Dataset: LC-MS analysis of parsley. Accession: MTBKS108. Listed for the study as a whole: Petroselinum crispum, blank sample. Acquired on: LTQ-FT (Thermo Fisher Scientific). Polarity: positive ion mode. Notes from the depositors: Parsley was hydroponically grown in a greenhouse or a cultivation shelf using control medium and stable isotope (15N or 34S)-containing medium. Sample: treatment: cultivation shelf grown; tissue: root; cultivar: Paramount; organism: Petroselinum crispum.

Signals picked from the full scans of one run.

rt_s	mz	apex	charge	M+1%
4289	243.053	3.4e4	1	18
4289	202.026	2.9e4	-	-
4291	552.873	3.8e4	-	-
4293	614.312	4.8e4	-	-
4293	893.337	4.4e4	1	50
4297	591.309	5.7e4	1	37
4297	552.868	3.2e4	-	-
4297	691.081	3.1e4	-	-
4301	564.237	3.0e4	-	-
4307	677.374	1.3e5	1	35
4307	694.400	6.2e4	1	33
4307	375.228	5.5e4	1	26
4307	659.363	3.8e4	1	39
4309	217.049	1.1e5	-	-
4309	614.315	3.3e4	-	-
4313	594.284	4.8e4	1	34
4317	579.254	1.2e5	1	29
4317	562.258	5.2e4	1	29
4325	389.243	5.5e4	1	21
4329	614.337	3.1e4	-	-
4346	614.303	3.1e4	-	-
4350	409.162	5.5e4	1	29
4350	795.335	4.9e4	1	51
4350	583.255	3.0e4	1	35
4358	271.188	3.4e4	1	14
4360	249.206	3.7e4	1	17
4366	407.254	5.9e4	1	23
4366	249.206	3.4e4	-	-
4378	608.299	1.0e5	1	39
4378	691.105	4.7e4	-	-
4380	614.321	6.8e4	-	-
4380	502.630	3.6e4	-	-
4380	552.879	3.1e4	-	-
4382	253.079	3.2e4	-	-
4384	921.462	5.7e4	-	-
4384	394.922	5.3e4	-	-
4386	614.299	1.2e5	-	-
4386	552.871	1.1e5	-	-
4386	691.082	1.1e5	-	-
4386	502.612	6.7e4	-	-
4386	394.911	5.2e4	-	-
4386	253.079	4.9e4	-	-
4386	552.859	3.7e4	-	-
4386	460.729	3.5e4	-	-
4388	614.312	1.3e5	-	-
4388	552.885	1.1e5	-	-
4388	691.099	1.0e5	-	-
4388	789.830	7.8e4	-	-
4388	502.623	6.9e4	-	-
4388	1382.152	6.4e4	-	-
4388	394.917	4.2e4	-	-
4388	460.740	4.1e4	-	-
4388	425.299	3.7e4	-	-
4388	368.594	3.5e4	-	-
4388	844.086	3.0e4	-	-
4390	563.835	6.8e4	-	-
4390	460.747	6.0e4	-	-
4390	425.305	5.8e4	-	-
4390	450.506	5.2e4	-	-
4390	480.492	5.2e4	-	-
4390	1343.879	5.0e4	-	-
4390	524.137	4.4e4	2	59
4390	840.144	3.9e4	-	-
4390	611.605	3.7e4	-	-
4390	561.634	3.5e4	-	-
4392	650.176	9.3e4	2	73
4392	789.848	8.9e4	-	-
4392	846.072	6.3e4	-	-
4392	482.102	5.2e4	-	-
4392	643.217	5.1e4	1	44
4392	921.498	5.1e4	-	-
4392	1348.917	5.1e4	-	-
4392	1129.407	3.7e4	-	-
4392	516.726	3.2e4	-	-
4392	1118.868	3.1e4	-	-
4394	750.205	1.3e5	-	-
4394	962.245	1.3e5	-	-
4394	967.421	1.2e5	-	-
4394	516.974	1.1e5	-	-
4394	519.212	1.1e5	1	29
4394	959.678	1.1e5	-	-
4394	560.322	1.1e5	-	-
4394	1120.612	1.1e5	-	-
4394	253.089	1.0e5	-	-
4394	502.640	1.0e5	-	-
4394	612.647	1.0e5	-	-
4394	561.196	9.7e4	-	-
4394	748.643	9.6e4	-	-
4394	747.089	9.1e4	-	-
4394	1124.113	9.0e4	-	-
4394	677.022	8.6e4	-	-
4394	562.073	8.2e4	-	-
4394	1127.637	8.2e4	-	-
4394	675.751	8.0e4	-	-
4394	518.464	7.8e4	-	-
4394	518.838	7.8e4	-	-
4394	394.934	7.7e4	-	-
4394	847.068	7.5e4	-	-
4394	1122.360	7.4e4	-	-
4394	1125.873	7.0e4	-	-
4394	610.567	5.9e4	-	-
4394	613.692	5.8e4	-	-
4394	560.758	5.4e4	-	-
4394	845.078	5.3e4	-	-
4394	425.313	5.3e4	-	-
4394	519.587	5.2e4	2	68
4394	559.450	5.1e4	-	-
4394	483.722	5.1e4	-	-
4394	520.715	5.0e4	-	-
4394	751.772	5.0e4	-	-
4394	368.606	5.0e4	-	-
4394	481.779	4.8e4	-	-
4394	483.073	4.6e4	-	-
4394	614.344	4.5e4	-	-
4394	564.720	4.5e4	-	-
4394	671.963	4.2e4	-	-
4394	479.851	4.1e4	-	-
4394	957.124	3.5e4	-	-
4394	502.647	3.5e4	-	-
4394	562.512	3.4e4	-	-
4394	480.813	3.4e4	-	-
4394	960.960	3.3e4	-	-
4394	750.988	3.3e4	-	-
4394	517.594	3.3e4	-	-
4394	394.939	3.3e4	-	-
4394	516.232	2.9e4	-	-
4394	448.260	2.9e4	-	-
4396	614.741	1.3e5	-	-
4396	673.221	1.1e5	-	-
4396	502.631	9.9e4	-	-
4396	481.134	9.0e4	-	-
4396	394.927	7.9e4	-	-
4396	839.164	7.2e4	-	-
4396	674.483	6.2e4	-	-
4396	1353.996	6.2e4	-	-
4396	841.126	5.7e4	-	-
4396	518.090	5.5e4	2	38
4396	966.121	5.2e4	-	-
4396	368.599	4.8e4	-	-
4396	615.793	4.8e4	-	-
4396	520.339	4.6e4	-	-
4396	749.424	3.9e4	-	-
4396	532.625	3.5e4	-	-
4396	745.540	3.5e4	-	-
4396	450.224	3.4e4	-	-
4396	480.171	3.3e4	-	-
4396	451.070	3.1e4	-	-
4396	517.345	3.1e4	-	-
4398	255.091	5.1e4	-	-
4405	614.298	8.2e4	-	-
4405	552.869	7.3e4	-	-
4405	502.611	4.9e4	-	-
4405	425.289	3.1e4	-	-
4405	1105.721	3.1e4	-	-
4407	614.308	8.3e4	-	-
4407	691.094	7.1e4	-	-
4407	789.817	4.0e4	-	-
4407	1105.741	3.0e4	-	-
4412	376.212	4.8e4	1	18
4420	476.277	3.6e4	1	27
4424	826.430	5.4e4	1	42
4431	651.436	1.3e5	1	36
4432	359.233	4.8e4	1	19
4434	614.314	3.1e4	-	-
4446	632.300	3.3e4	1	41
4450	614.307	4.3e4	-	-
4450	691.093	3.5e4	-	-
4450	243.174	3.0e4	1	19
4452	835.483	7.4e4	1	41
4452	429.236	4.2e4	1	18
4454	813.501	8.1e4	1	42
4454	389.243	6.5e4	1	24
4454	445.210	3.2e4	1	30
4454	614.318	3.0e4	-	-
4456	331.238	4.2e4	1	17
4459	614.324	3.7e4	-	-
4459	552.893	3.0e4	-	-
4470	345.217	2.8e4	1	31
4487	651.437	3.1e4	1	63
4491	755.414	9.5e4	1	50
4493	734.485	4.5e4	1	40
4493	614.303	3.8e4	-	-
4493	300.196	3.0e4	1	25
4495	381.215	9.4e4	1	22
4495	397.189	5.4e4	1	20
4495	476.277	2.9e4	-	-
4495	713.259	2.8e4	1	40
4502	716.358	4.3e4	-	-
4506	614.288	4.1e4	-	-
4506	847.435	3.0e4	1	57
4508	566.253	6.5e4	1	35
4510	614.268	3.2e4	-	-
4510	691.048	3.0e4	-	-
4510	452.277	3.0e4	-	-
4510	552.833	2.9e4	-	-
4514	552.868	5.3e4	-	-
4514	691.080	4.8e4	-	-
4514	505.183	3.0e4	1	28
4516	431.206	8.7e4	1	27
4516	950.475	6.3e4	1	43
4516	489.209	5.4e4	1	36
4516	614.279	5.3e4	-	-
4516	789.782	2.9e4	-	-
4516	371.185	2.9e4	1	21
4518	484.254	8.1e4	1	23
4518	955.430	3.8e4	1	53
4520	691.061	5.0e4	-	-
4520	552.853	4.7e4	-	-
4520	502.595	3.1e4	-	-
4522	592.149	3.4e4	2	60
4522	203.033	2.8e4	-	-
4524	614.305	5.4e4	-	-
4524	552.874	4.4e4	-	-
4524	203.034	3.6e4	-	-
4524	502.614	2.9e4	-	-
4526	614.294	6.2e4	-	-
4526	552.861	4.2e4	-	-
4526	502.605	3.3e4	-	-
4530	751.236	7.4e4	1	41
4532	767.210	3.9e4	1	44
4534	614.303	4.0e4	-	-
4534	323.128	3.4e4	1	19
4536	711.243	8.5e4	1	48
4536	391.259	8.2e4	1	23
4538	435.249	5.6e4	1	25
4544	552.864	3.0e4	-	-
4546	596.263	6.0e4	1	32
4552	253.086	3.5e4	1	14
4559	518.324	6.4e4	1	27
4561	701.372	6.6e4	1	34
4561	614.318	3.2e4	-	-
4563	499.326	7.9e4	1	28
4563	517.337	7.1e4	1	29
4563	355.284	5.9e4	1	22
4563	717.346	3.4e4	1	33
4565	253.086	3.2e4	-	-
4571	1077.563	2.9e4	1	61
4573	253.086	2.9e4	-	-
4577	691.079	3.6e4	-	-
4579	671.272	4.4e4	2	101
4579	1249.558	4.0e4	1	83
4579	552.867	3.8e4	-	-
4579	473.157	3.3e4	1	30
4581	815.364	9.6e4	1	49
4581	458.217	6.8e4	1	35
4581	874.401	5.8e4	1	60
4581	851.385	4.6e4	1	39
4581	614.301	4.3e4	-	-
4581	891.378	3.2e4	1	57
4581	1231.549	3.0e4	1	85
4581	474.688	2.8e4	2	58
4583	907.352	3.2e4	-	-
4585	1113.449	1.2e5	1	64
4585	691.062	3.9e4	-	-
4585	552.848	3.9e4	-	-
4585	457.183	3.5e4	-	-
4587	614.265	4.3e4	-	-
4587	691.045	3.4e4	-	-
4589	591.222	1.3e5	1	35
4589	732.301	5.7e4	1	42
4589	1166.496	3.5e4	1	66
4589	614.295	3.0e4	-	-
4594	552.873	3.1e4	-	-
4608	815.270	3.6e4	1	42
4621	490.207	8.1e4	1	28
4621	511.136	5.0e4	1	24
4621	614.302	3.4e4	-	-
4621	552.874	3.0e4	-	-
4623	495.162	9.8e4	1	25
4623	373.128	9.1e4	1	22
4623	983.310	7.1e4	1	63
4623	845.301	5.6e4	1	54
4623	391.138	3.8e4	1	20
4625	407.254	1.1e5	1	23
4629	614.315	2.9e4	-	-
4638	698.347	7.8e4	1	39
4640	518.324	7.3e4	1	29
4640	435.249	3.2e4	1	23
4654	679.390	5.9e4	1	33
4654	696.416	4.6e4	1	41
4661	939.323	2.9e4	1	57
4673	403.222	3.1e4	1	22
4683	435.249	4.2e4	1	23
4683	614.315	3.2e4	-	-
4687	698.347	3.7e4	1	35
4689	441.236	4.2e4	-	-
4691	337.274	1.2e5	-	-
4691	614.323	3.3e4	-	-
4691	552.893	2.8e4	-	-
4694	457.210	4.2e4	-	-
4694	859.484	2.9e4	1	41
4696	691.132	3.6e4	-	-
4698	896.541	5.9e4	1	39
4698	614.341	4.0e4	-	-
4702	614.332	4.3e4	-	-
4704	836.519	9.5e4	1	46
4704	691.118	3.8e4	-	-
4706	552.910	3.7e4	-	-
4710	614.323	4.0e4	-	-
4710	417.191	4.0e4	1	21
4710	552.895	3.5e4	-	-
4720	440.277	2.9e4	1	27
4728	1251.422	3.0e4	1	81
4732	614.312	3.0e4	-	-
4736	840.410	3.9e4	1	49
4740	420.249	2.9e4	1	23
4742	419.217	5.2e4	1	28
4746	614.331	3.0e4	-	-
4748	467.275	7.9e4	1	23
4750	655.389	1.2e5	1	33
4753	672.416	5.6e4	1	34
4753	637.379	3.0e4	1	42
4778	358.368	3.1e4	1	32
4780	614.311	2.9e4	-	-
4782	955.580	6.2e4	1	53
4788	614.302	2.9e4	-	-
4791	614.295	3.1e4	-	-
4799	435.249	3.6e4	1	22
4801	749.221	2.8e4	1	41
4805	824.415	5.6e4	1	47
4805	635.441	3.1e4	1	43
4813	374.363	3.7e4	1	33
4818	614.310	2.9e4	-	-
4824	854.425	3.5e4	1	47
4840	824.415	5.0e4	1	45
4842	635.441	3.9e4	1	47
4844	532.348	3.3e4	1	27
4846	497.311	4.0e4	1	31
4846	698.347	3.2e4	1	36
4848	999.445	4.6e4	1	58
4848	276.196	3.8e4	1	16
4861	672.416	2.8e4	1	37
4863	655.390	4.0e4	1	32
4869	635.442	6.7e4	1	42
4869	327.271	2.9e4	-	-
4882	614.330	3.3e4	-	-
4888	614.320	4.6e4	-	-
4894	614.310	4.4e4	-	-
4894	552.880	3.7e4	-	-
4894	691.096	3.5e4	-	-
4896	854.427	1.1e5	1	53
4896	681.406	4.1e4	1	38
4896	552.873	3.9e4	-	-
4896	539.313	3.3e4	2	45
4899	552.888	4.5e4	-	-
4901	614.329	4.8e4	-	-
4901	552.897	4.4e4	-	-
4901	542.322	3.8e4	1	24
4906	419.218	6.1e4	1	23
4908	614.299	4.1e4	-	-
4908	552.871	3.7e4	-	-
4908	691.084	3.6e4	-	-
4908	635.442	2.9e4	1	58
4921	517.186	4.9e4	1	31
4937	482.324	8.6e4	-	-
4945	956.349	4.6e4	1	55
4945	203.034	3.3e4	-	-
4945	552.888	3.2e4	-	-
4952	552.869	3.9e4	-	-
4952	633.426	3.4e4	1	54
4952	789.806	2.8e4	-	-
4954	272.099	4.6e4	-	-
4954	327.271	4.1e4	-	-
4959	691.107	6.8e4	-	-
4959	614.323	5.7e4	-	-
4961	203.034	1.2e5	1	13
4961	203.033	8.7e4	1	17
4961	272.099	5.5e4	-	-
4961	691.085	4.9e4	-	-
4963	244.060	5.3e4	1	18
4965	614.305	7.2e4	-	-
4965	552.876	6.3e4	-	-
4965	691.094	6.1e4	-	-
4965	1120.609	5.1e4	-	-
4965	561.195	4.5e4	-	-
4965	673.220	4.5e4	-	-
4965	583.381	4.1e4	1	29
4965	789.817	3.9e4	-	-
4965	1125.875	3.6e4	-	-
4965	1122.359	3.6e4	-	-
4965	394.913	3.2e4	-	-
4967	337.273	5.0e4	-	-
4967	677.024	4.4e4	-	-
4967	373.241	3.6e4	-	-
4967	563.836	3.3e4	-	-
4967	613.692	3.2e4	-	-
4969	964.827	6.9e4	-	-
4969	843.097	6.5e4	-	-
4969	962.244	6.4e4	-	-
4969	519.212	6.3e4	-	-
4969	747.087	4.8e4	-	-
4969	675.752	4.5e4	-	-
4969	789.830	3.8e4	-	-
4969	518.838	3.5e4	-	-
4970	761.551	8.4e4	1	52
4970	614.346	8.3e4	-	-
4970	1073.835	4.9e4	1	78
4970	502.649	4.3e4	-	-
4970	481.134	3.9e4	-	-
4970	847.071	3.5e4	-	-
